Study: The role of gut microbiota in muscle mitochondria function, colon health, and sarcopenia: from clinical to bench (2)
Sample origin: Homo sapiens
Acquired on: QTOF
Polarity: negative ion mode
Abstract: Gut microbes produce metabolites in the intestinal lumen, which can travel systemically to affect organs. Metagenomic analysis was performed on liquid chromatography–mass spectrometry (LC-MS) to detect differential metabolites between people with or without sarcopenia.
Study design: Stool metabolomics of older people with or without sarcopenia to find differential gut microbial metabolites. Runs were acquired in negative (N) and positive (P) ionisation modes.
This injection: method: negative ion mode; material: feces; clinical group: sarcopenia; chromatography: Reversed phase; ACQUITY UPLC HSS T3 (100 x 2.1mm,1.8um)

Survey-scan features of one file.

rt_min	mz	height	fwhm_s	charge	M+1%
6.05	519.224	6.2e2	2	-	-
6.05	185.154	5.6e2	3	-	-
6.05	358.003	4.7e2	4	-	-
6.05	239.092	3.6e2	2	-	-
6.05	372.050	3.4e2	2	-	-
6.05	437.253	3.2e2	9	-	-
6.05	415.064	3.1e2	2	-	-
6.06	393.979	7.1e2	4	-	-
6.06	348.058	5.7e2	3	-	-
6.08	407.279	5.3e2	3	-	-
6.08	211.000	3.2e2	7	-	-
6.09	325.201	4.2e2	9	-	-
6.09	217.850	4.1e2	45	-	-
6.09	269.136	3.4e2	8	-	-
6.10	495.330	4.3e2	4	-	-
6.11	311.998	3.4e2	7	-	-
6.12	281.248	2.7e2	3	-	-
6.12	981.016	2.6e2	3	-	-
6.13	203.832	6.0e2	38	-	-
6.13	158.847	3.5e2	9	-	-
6.13	363.941	3.1e2	12	-	-
6.13	166.866	3.7e2	23	-	-
6.14	899.461	4.7e2	2	-	-
6.14	287.222	3.6e2	3	-	-
6.15	256.822	4.2e2	39	-	-
6.16	218.005	2.9e2	4	-	-
6.17	243.160	3.5e2	28	-	-
6.17	253.827	3.4e2	14	-	-
6.18	195.933	9.1e2	63	-	-
6.18	443.209	6.5e2	5	-	-
6.18	186.121	2.9e2	5	-	-
6.18	405.263	4.4e2	3	-	-
6.18	258.819	3.5e2	36	-	-
6.18	367.223	3.4e2	8	-	-
6.21	439.269	4.9e2	32	-	-
6.21	393.194	3.1e2	4	-	-
6.22	211.095	6.9e2	3	-	-
6.22	287.081	5.9e2	3	-	-
6.22	290.055	3.9e2	2	-	-
6.22	270.974	2.7e2	2	-	-
6.22	171.103	2.4e2	4	-	-
6.23	687.286	4.7e2	2	-	-
6.23	179.841	3.7e2	9	-	-
6.23	159.045	7.7e2	4	-	-
6.23	255.158	4.2e2	10	-	-
6.23	520.908	2.5e2	16	-	-
6.24	639.302	4.1e2	4	-	-
6.24	119.037	2.4e2	3	-	-
6.25	204.030	8.3e2	4	-	-
6.25	394.242	3.8e2	10	-	-
6.25	177.845	3.5e2	16	-	-
6.26	424.050	3.9e2	2	-	-
6.26	634.888	2.4e2	3	-	-
6.27	493.312	3.5e2	8	-	-
6.28	241.793	3.5e2	2	-	-
6.28	257.175	3.7e2	18	-	-
6.30	117.020	5.6e2	249	-	-
6.30	411.238	2.8e2	9	-	-
6.32	211.000	3.5e2	17	-	-
6.33	520.908	3.1e2	3	-	-
6.34	441.284	6.6e2	30	-	-
6.34	119.947	4.3e2	113	-	-
6.35	463.268	3.2e2	5	-	-
6.35	222.843	2.8e2	4	-	-
6.35	94.981	2.6e2	4	-	-
6.36	182.930	2.4e2	3	-	-
6.37	594.336	3.4e2	7	-	-
6.37	511.324	2.9e2	12	-	-
6.38	366.172	4.7e2	8	-	-
6.38	363.940	3.4e2	12	-	-
6.38	329.233	3.3e2	4	-	-
6.39	319.165	4.9e2	13	-	-
6.42	327.217	5.6e2	4	-	-
6.43	198.907	6.5e2	94	-	-
6.43	179.841	3.3e2	4	-	-
6.43	365.197	3.2e2	4	-	-
6.44	263.128	6.7e2	3	-	-
6.44	253.143	4.5e2	2	-	-
6.44	253.827	3.4e2	5	-	-
6.46	373.168	5.7e2	8	-	-
6.46	363.941	3.1e2	14	-	-
6.46	241.793	3.1e2	5	-	-
6.46	455.263	2.9e2	6	-	-
6.48	197.930	2.8e2	4	-	-
6.48	509.347	3.3e2	4	-	-
6.49	110.984	2.9e2	7	-	-
6.50	983.989	4.3e2	179	-	-
6.50	158.847	2.9e2	7	-	-
6.51	568.293	1.1e3	3	-	-
6.51	329.232	7.6e2	4	-	-
6.52	192.958	1.0e3	65	-	-
6.52	141.128	8.8e2	37	-	-
6.52	327.217	4.7e2	8	-	-
6.52	220.846	4.7e2	52	-	-
6.53	173.013	5.4e2	94	-	-
6.53	253.826	3.3e2	9	-	-
6.53	655.296	8.0e2	4	-	-
6.53	469.225	3.9e2	2	-	-
6.53	218.006	3.3e2	8	-	-
6.54	295.190	6.4e2	3	-	-
